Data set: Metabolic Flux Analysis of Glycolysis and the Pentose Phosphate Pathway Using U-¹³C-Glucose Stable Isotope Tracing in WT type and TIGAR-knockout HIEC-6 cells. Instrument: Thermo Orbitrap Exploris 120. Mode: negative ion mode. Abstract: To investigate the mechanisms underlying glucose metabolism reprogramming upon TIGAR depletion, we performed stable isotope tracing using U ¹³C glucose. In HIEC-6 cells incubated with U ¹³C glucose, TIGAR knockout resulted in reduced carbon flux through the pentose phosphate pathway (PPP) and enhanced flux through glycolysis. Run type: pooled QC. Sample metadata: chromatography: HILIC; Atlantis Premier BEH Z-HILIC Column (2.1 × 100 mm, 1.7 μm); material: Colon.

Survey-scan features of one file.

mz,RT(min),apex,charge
116.9299,5.10,2.0e5,-
117.9287,5.10,1.0e6,-
114.9341,5.11,4.8e5,-
191.9838,5.11,3.9e5,-
89.0244,5.12,3.4e5,-
143.9914,5.12,2.7e5,-
192.9114,5.13,7.1e5,-
410.9873,5.13,2.4e5,-
136.8917,5.13,6.3e5,-
98.9490,5.13,2.8e5,-
114.9341,5.14,4.8e5,-
574.9936,5.14,1.9e5,-
217.0030,5.15,1.0e6,-
176.8953,5.15,5.8e5,-
191.9839,5.15,4.4e5,-
563.9857,5.15,2.1e5,-
146.9659,5.16,2.4e5,-
114.9341,5.17,4.6e5,-
399.9796,5.17,2.9e5,-
143.9914,5.17,2.7e5,-
480.9851,5.18,4.0e5,-
134.0472,5.19,1.9e5,-
562.9882,5.19,1.9e5,-
118.9269,5.20,2.6e5,-
192.9114,5.20,7.9e5,-
481.9826,5.20,5.9e5,-
114.9341,5.20,4.5e5,-
196.9027,5.20,3.0e5,-
238.9688,5.20,1.9e5,-
196.9100,5.20,2.2e5,-
346.0558,5.21,3.6e5,1
192.9114,5.22,7.5e5,-
89.0244,5.22,3.3e5,-
306.0766,5.22,7.5e5,1
78.9590,5.23,2.5e5,-
136.8917,5.23,6.2e5,-
177.9031,5.23,2.0e5,-
664.1176,5.24,7.7e5,1
273.8831,5.24,2.7e5,1
686.0995,5.24,2.3e5,1
99.0451,5.24,2.0e5,-
236.9713,5.25,9.9e5,1
114.9341,5.25,4.4e5,-
146.9660,5.25,2.2e5,-
161.0455,5.25,8.3e5,-
192.9117,5.25,6.5e5,-
271.0009,5.25,4.3e5,-
99.0451,5.25,2.7e5,-
118.9269,5.25,2.4e5,-
196.9044,5.25,2.1e5,-
154.9474,5.28,2.4e5,-
217.0030,5.29,8.7e5,-
726.0423,5.29,2.3e5,1
644.0389,5.29,5.0e5,1
724.0764,5.29,2.5e5,1
806.0796,5.29,2.1e5,1
684.0838,5.30,7.4e5,1
562.0359,5.30,7.2e5,1
744.1052,5.30,4.8e5,1
250.0309,5.31,6.7e5,1
332.0340,5.31,2.2e5,-
184.9706,5.31,1.1e6,-
136.8917,5.31,8.9e5,-
231.0235,5.31,4.8e5,-
831.1372,5.32,1.3e6,1
853.1187,5.32,8.4e5,1
318.0766,5.32,5.6e5,1
165.0405,5.32,2.8e5,-
1022.1535,5.32,2.7e5,-
865.0747,5.32,2.1e5,-
195.0510,5.32,1.6e6,-
809.1552,5.32,4.2e5,1
200.9864,5.32,3.6e5,-
116.9209,5.32,2.8e5,-
121.9704,5.32,2.7e5,-
866.0729,5.32,2.4e5,1
99.9258,5.33,1.5e6,-
181.9763,5.33,1.4e6,-
262.9846,5.33,9.8e5,1
303.0834,5.33,9.3e5,-
261.9867,5.33,8.4e5,1
246.9746,5.33,4.9e5,-
137.9652,5.33,3.4e5,-
85.0295,5.33,3.3e5,-
138.9493,5.33,3.2e5,-
209.9500,5.33,2.9e5,-
140.9811,5.33,2.5e5,-
71.0138,5.33,2.4e5,-
353.0281,5.33,2.3e5,-
216.0990,5.33,2.3e5,-
247.9751,5.33,2.2e5,-
132.9235,5.33,2.2e5,-
83.9308,5.33,2.1e5,-
392.1312,5.33,2.1e5,-
376.1013,5.33,2.0e5,-
552.9894,5.33,2.0e5,-
808.1187,5.33,1.9e5,-
735.0709,5.33,1.8e5,-
308.0988,5.33,6.3e5,-
201.0710,5.33,5.3e5,1
331.0550,5.33,4.5e5,-
134.0472,5.33,3.0e5,-
936.0232,5.33,2.4e5,1
103.9494,5.33,2.2e5,-
243.9764,5.34,1.1e6,1
84.9386,5.34,8.8e5,-
98.9392,5.34,8.2e5,-
403.5556,5.34,5.5e5,-
129.0194,5.34,3.0e5,-
244.9740,5.34,2.9e5,-
305.9379,5.34,2.6e5,-
204.0514,5.34,2.3e5,-
720.1002,5.34,2.2e5,-
553.9872,5.34,1.9e5,-
298.1297,5.34,1.8e5,-
371.0006,5.34,1.5e6,-
371.9983,5.34,1.5e6,1
541.0334,5.34,1.3e6,1
215.9606,5.34,1.1e6,-
203.0866,5.34,1.1e6,-
563.0152,5.34,9.8e5,1
550.0620,5.34,8.9e5,-
166.9603,5.34,7.4e5,-
375.0188,5.34,6.6e5,1
372.9633,5.34,5.5e5,-
372.9960,5.34,5.4e5,-
89.0244,5.34,4.8e5,-
753.0347,5.34,4.2e5,-
188.0021,5.34,3.9e5,-
744.0067,5.34,3.6e5,-
578.9896,5.34,2.8e5,-
557.0078,5.34,2.7e5,-
331.0460,5.34,2.6e5,-
574.9715,5.34,2.3e5,-
228.9640,5.34,2.2e5,-
430.0017,5.34,1.9e5,-
528.0799,5.34,1.7e6,1
201.9813,5.34,1.2e6,-
246.9712,5.34,1.1e6,-
540.0358,5.34,1.1e6,-
353.0368,5.34,7.6e5,1
562.0177,5.34,7.4e5,-
731.0530,5.34,6.3e5,-
228.9607,5.34,5.4e5,1
225.9813,5.34,5.3e5,-
86.9543,5.34,5.2e5,-
323.9485,5.34,4.3e5,-
307.1147,5.34,4.2e5,-
263.9821,5.34,3.6e5,-
745.0048,5.34,3.0e5,1
697.1155,5.34,2.9e5,-
442.0732,5.34,2.7e5,-
228.9446,5.34,2.7e5,-
566.0358,5.34,2.7e5,-
765.9884,5.34,2.3e5,-
577.9915,5.34,2.3e5,-
133.0142,5.34,2.1e5,-
191.0197,5.34,2.0e5,-
102.9493,5.35,1.5e6,-
111.0088,5.35,8.3e5,-
98.0247,5.35,8.1e5,-
732.0512,5.35,6.6e5,1
719.0973,5.35,6.5e5,-
754.0330,5.35,5.6e5,1
200.0564,5.35,5.6e5,-
317.9923,5.35,4.4e5,-
102.9320,5.35,4.0e5,-
766.9860,5.35,3.4e5,1
544.0547,5.35,3.3e5,-
741.0789,5.35,2.8e5,-
198.9579,5.35,2.8e5,-
522.0626,5.35,2.6e5,-
575.9692,5.35,2.4e5,-
225.9661,5.35,2.4e5,-
923.0684,5.35,2.3e5,1
922.0697,5.35,2.0e5,-
202.9815,5.35,1.9e5,-
229.9589,5.35,1.9e5,-
173.0092,5.35,1.0e6,-
84.9386,5.35,5.8e5,-
310.0715,5.35,3.6e5,-
163.9657,5.35,3.3e5,-
203.0562,5.35,2.7e5,-
191.9870,5.35,2.5e5,-
112.0517,5.35,2.5e5,-
154.9986,5.35,2.1e5,-
551.0656,5.35,2.0e5,-
426.1617,5.36,3.6e5,1
301.0654,5.37,8.4e5,-
231.0235,5.37,5.4e5,-
253.9875,5.37,4.0e5,-
218.9422,5.37,3.1e5,-
304.9791,5.37,2.8e5,-
357.9827,5.37,2.2e5,-
217.8539,5.37,1.9e5,-
548.9997,5.37,1.9e5,-
88.0404,5.37,7.1e5,-
135.8948,5.37,3.1e5,-
115.0037,5.37,2.6e5,-
323.0473,5.37,2.5e5,-
